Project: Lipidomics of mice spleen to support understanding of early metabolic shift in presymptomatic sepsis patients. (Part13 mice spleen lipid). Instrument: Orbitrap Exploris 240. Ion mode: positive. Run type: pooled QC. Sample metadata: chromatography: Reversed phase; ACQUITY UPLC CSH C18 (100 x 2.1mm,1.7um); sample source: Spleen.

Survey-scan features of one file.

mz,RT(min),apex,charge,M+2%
1028.173,9.63,2.0e6,1,101
1032.171,9.63,7.3e5,1,-
875.182,9.63,6.9e5,1,-
983.245,9.63,6.6e5,-,-
705.213,9.63,4.7e5,-,-
1029.300,9.64,1.1e6,1,54
1074.229,9.64,1.1e6,-,-
1028.298,9.64,1.0e6,-,-
1058.202,9.64,5.5e5,-,-
1057.203,9.64,5.1e5,-,-
1088.244,9.64,5.0e5,-,-
1102.264,9.65,1.7e6,-,-
776.559,9.65,1.5e6,1,-
1072.233,9.65,1.1e6,-,-
1005.266,9.65,8.1e5,-,-
1031.171,9.66,1.2e6,-,-
611.609,9.67,3.0e6,1,11
520.509,9.68,7.1e6,1,8
560.501,9.68,5.2e6,1,10
790.560,9.68,4.3e6,-,-
768.554,9.68,4.2e6,1,15
576.475,9.68,1.3e6,1,13
862.633,9.68,8.5e5,1,-
1075.230,9.68,7.7e5,1,-
1098.012,9.68,7.3e5,1,-
758.570,9.70,3.3e6,1,-
784.583,9.70,1.6e6,-,-
953.304,9.70,1.1e6,-,-
980.333,9.70,1.1e6,1,-
952.302,9.70,1.1e6,-,-
732.551,9.70,8.4e5,-,-
967.319,9.70,7.9e5,-,-
966.317,9.70,7.1e5,-,-
795.609,9.70,6.3e5,-,-
724.528,9.70,6.3e5,-,-
1179.188,9.70,5.1e5,1,64
1161.233,9.71,3.2e6,1,64
791.563,9.71,2.1e6,-,-
1134.199,9.71,2.1e6,1,39
1160.232,9.72,2.6e6,-,-
